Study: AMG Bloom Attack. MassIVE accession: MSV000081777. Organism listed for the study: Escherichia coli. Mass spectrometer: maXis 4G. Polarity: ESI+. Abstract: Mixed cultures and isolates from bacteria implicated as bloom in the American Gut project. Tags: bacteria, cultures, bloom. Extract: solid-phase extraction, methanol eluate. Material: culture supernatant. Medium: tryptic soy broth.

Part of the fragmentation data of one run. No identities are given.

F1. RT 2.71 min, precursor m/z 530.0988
mz_values: [120.035,127.039,155.023,229.069,230.071,274.053,302.037,376.083,399.053,530.099]
intensity_values: [7,24,23,100,14,4,10,8,4,15]

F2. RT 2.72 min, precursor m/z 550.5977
mz_values: [120.038,127.041,133.014,136.028,155.026,183.084,213.011,217.057,230.032,231.034,235.060,245.041,252.045,263.047,337.104,365.090,366.093]
intensity_values: [4,5,4,29,21,10,10,16,100,10,16,10,5,9,13,18,4]

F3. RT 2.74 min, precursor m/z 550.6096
mz_values: [86.067,120.040,127.044,133.017,136.030,155.030,183.088,213.016,217.061,230.037,231.038,235.066,245.047,252.050,263.051,337.111,360.072,365.096]
intensity_values: [4,7,5,4,26,18,12,11,13,100,11,19,10,5,8,13,4,16]

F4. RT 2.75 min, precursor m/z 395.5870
mz_values: [86.069,91.025,110.039,116.034,120.043,127.044,130.026,136.034,145.031,155.035,156.036,178.028,203.020,217.068,229.023,229.083,230.089,233.053,239.050,245.054,261.039,350.110]
intensity_values: [54,19,13,29,50,14,20,87,29,28,21,16,18,42,24,100,21,28,25,32,28,15]

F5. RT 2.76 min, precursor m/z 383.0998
mz_values: [84.018,86.070,110.037,116.034,119.023,120.043,127.052,134.032,135.037,136.038,150.043,215.067,229.076,243.057,247.077,255.077,256.080,272.078,275.064,299.056,300.057,381.098]
intensity_values: [8,39,9,100,14,8,7,15,7,24,9,7,16,9,11,33,9,9,19,40,8,10]

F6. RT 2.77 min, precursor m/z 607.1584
mz_values: [86.072,120.045,133.022,136.036,155.037,183.096,185.111,213.026,213.099,217.069,229.089,230.047,231.050,233.061,245.058,252.060,259.081,287.066,337.126,365.112,376.113,594.153]
intensity_values: [7,7,5,22,20,13,14,9,14,10,5,100,14,5,8,5,6,6,8,11,5,8]

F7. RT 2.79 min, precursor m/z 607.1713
mz_values: [86.072,116.039,120.049,136.039,155.039,183.099,185.115,213.031,213.104,217.076,229.094,230.052,231.055,231.096,245.064,252.064,259.086,287.072,337.133,365.121,376.120,594.163]
intensity_values: [9,4,10,17,15,13,11,8,12,9,7,100,13,5,9,5,18,10,7,10,6,5]

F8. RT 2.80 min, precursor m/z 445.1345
mz_values: [86.075,116.041,119.018,120.051,127.055,136.041,137.044,155.043,183.104,217.080,229.099,230.101,235.086,236.088,245.068,263.074,286.107,383.135,384.136,399.104,400.108]
intensity_values: [7,4,5,9,14,100,8,21,4,28,61,7,57,7,21,19,15,55,12,28,8]

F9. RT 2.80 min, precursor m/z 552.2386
mz_values: [86.075,116.042,136.041,155.043,183.103,211.092,212.096,229.098,230.057,230.101,263.077,324.148,325.151,342.155,365.133,439.182,550.632,552.239]
intensity_values: [19,4,8,5,29,28,5,100,26,16,4,21,6,13,5,11,4,80]

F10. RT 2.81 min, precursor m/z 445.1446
mz_values: [86.077,119.022,120.054,127.059,136.045,137.047,155.046,217.085,229.103,230.105,235.091,236.094,245.073,263.080,286.111,383.143,384.145,399.112,400.117]
intensity_values: [7,6,12,14,100,10,19,23,50,8,52,13,20,13,12,53,12,23,8]

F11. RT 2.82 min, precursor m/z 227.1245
mz_values: [86.077,87.079,114.016,114.064,115.065,153.031,154.119,155.122,182.113,183.046,183.081,199.137,200.138,223.019,227.123]
intensity_values: [90,7,6,18,8,4,14,6,23,4,5,9,5,5,100]

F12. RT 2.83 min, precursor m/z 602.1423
mz_values: [86.079,116.047,120.056,136.047,155.049,160.017,167.047,183.112,217.088,218.089,229.109,230.069,245.080,246.080,263.085,340.062,341.069,360.116,361.122,459.111,487.102,602.142]
intensity_values: [16,48,35,12,13,15,27,13,100,13,17,14,63,15,12,59,15,84,24,35,29,14]

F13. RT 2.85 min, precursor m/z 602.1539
mz_values: [86.081,116.049,120.059,136.048,144.076,160.021,167.050,183.117,217.094,218.098,229.114,230.070,245.084,263.091,340.071,344.117,360.127,361.128,459.122,487.111,488.119,602.156]
intensity_values: [22,47,24,10,19,11,30,10,89,10,21,15,48,12,62,13,100,14,43,33,10,12]

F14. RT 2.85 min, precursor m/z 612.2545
mz_values: [86.082,101.055,120.061,169.106,171.121,174.038,197.097,199.076,199.112,217.099,227.066,245.074,259.113,287.104,288.107,296.149,298.164,342.125,344.126,455.191,583.231,584.233]
intensity_values: [15,11,21,14,33,78,20,16,80,16,30,90,40,100,17,16,20,21,85,15,41,11]

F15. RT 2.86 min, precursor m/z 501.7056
mz_values: [86.082,120.060,127.065,136.053,137.054,155.057,183.119,185.135,186.137,213.125,214.129,217.097,229.118,230.119,245.089,286.131,376.161,383.168,384.173,399.135,400.141,408.124]
intensity_values: [43,19,12,54,5,17,7,43,6,38,9,20,100,11,17,15,6,47,6,17,6,7]

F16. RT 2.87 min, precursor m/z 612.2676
mz_values: [86.084,116.054,120.064,171.125,174.042,199.080,199.116,217.103,227.071,229.122,230.081,245.079,259.119,287.110,288.112,298.171,342.133,344.134,345.137,455.201,583.241,584.245]
intensity_values: [10,8,14,19,68,8,44,9,19,8,11,54,36,100,15,13,11,45,8,9,25,9]

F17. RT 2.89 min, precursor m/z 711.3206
mz_values: [86.085,101.059,120.066,169.114,171.092,197.105,199.084,217.106,227.076,229.090,245.097,298.140,342.141,344.141,345.143,397.197,455.210,475.733,496.254,497.259,583.255,584.253]
intensity_values: [11,6,9,6,8,12,24,6,25,6,7,15,7,100,19,13,6,6,25,6,22,8]

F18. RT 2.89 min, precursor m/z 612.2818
mz_values: [86.086,116.057,120.067,171.129,174.045,195.090,197.107,199.121,217.106,227.076,229.128,230.086,245.086,246.092,259.125,287.115,288.120,342.140,344.141,455.211,583.256,584.250]
intensity_values: [12,15,21,20,100,14,14,28,15,21,13,20,38,10,29,54,10,11,31,9,16,9]

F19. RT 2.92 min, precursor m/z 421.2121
mz_values: [151.111,179.104,207.097,208.100,215.123,216.126]
intensity_values: [65,12,100,12,76,6]

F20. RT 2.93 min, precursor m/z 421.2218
mz_values: [116.064,151.115,152.119,179.108,207.101,208.105,215.127,216.129]
intensity_values: [4,68,5,14,100,12,70,7]

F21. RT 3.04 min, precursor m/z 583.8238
mz_values: [86.095,114.093,120.079,126.055,126.090,140.148,155.081,217.131,218.134,229.094,229.117,229.154,230.113,231.124,241.154,245.131,253.162,263.139,326.206,342.186,344.181,360.195]
intensity_values: [56,34,36,51,33,31,29,34,32,27,31,34,73,53,68,60,33,57,39,34,67,100]

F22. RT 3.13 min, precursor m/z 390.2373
mz_values: [116.070,117.065,120.079,130.063,131.075,132.078,133.080,148.067,154.061,183.167,188.143,189.148,229.155,231.143,244.124,245.164,273.158,277.155,278.157,288.160,362.244,390.242]
intensity_values: [9,10,13,11,6,45,7,7,7,8,81,12,6,9,11,29,22,100,9,9,8,53]

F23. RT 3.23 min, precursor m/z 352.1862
mz_values: [116.069,123.055,124.061,161.106,179.118,180.118,235.106,236.111,350.118,352.190]
intensity_values: [5,8,5,5,41,5,100,8,5,55]

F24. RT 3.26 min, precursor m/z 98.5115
mz_values: [87.005,95.012,96.009]
intensity_values: [55,15,100]

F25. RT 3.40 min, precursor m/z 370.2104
mz_values: [86.097,160.046,161.052,178.061,183.151,188.043,206.057,211.145,229.154,230.160,255.126,273.134,274.137,301.128,302.128]
intensity_values: [17,6,4,43,18,8,35,8,79,10,5,100,17,77,9]

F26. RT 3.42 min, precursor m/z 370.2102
mz_values: [86.097,132.097,160.049,178.061,179.062,183.151,188.047,205.070,206.054,207.065,211.147,229.155,230.158,241.153,255.127,273.134,274.131,289.097,301.129,302.136,308.197,323.193]
intensity_values: [14,5,6,31,6,16,10,5,34,5,11,83,7,14,7,86,12,4,100,27,4,10]

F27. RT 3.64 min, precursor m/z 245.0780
mz_values: [84.045,84.962,91.053,97.098,97.976,113.021,120.079,121.088,138.044,154.072,162.005,175.033,176.995,189.040,203.024,205.128,219.016,219.872,219.943,226.214,233.150,245.078]
intensity_values: [7,9,7,5,5,9,15,9,7,6,12,8,6,8,5,10,4,9,7,9,13,100]

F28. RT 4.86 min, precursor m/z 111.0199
mz_values: [79.020,87.000,88.004,88.021,96.006,97.010,97.029,98.008,98.960,99.011,106.012,106.032,107.013,109.021,111.020]
intensity_values: [10,16,60,29,23,100,20,20,9,9,53,12,20,10,7]

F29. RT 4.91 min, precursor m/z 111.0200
mz_values: [78.999,79.996,86.985,87.004,88.004,88.952,88.997,96.007,97.009,98.006,103.038,106.014,107.014]
intensity_values: [21,7,5,30,19,9,10,9,100,20,6,90,17]

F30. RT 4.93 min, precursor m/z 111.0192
mz_values: [78.999,87.004,88.006,89.003,90.947,96.007,97.009,98.006,99.946,100.014,102.955,105.939,106.014,107.019,109.012]
intensity_values: [5,18,51,10,6,19,99,13,4,7,7,5,100,5,7]
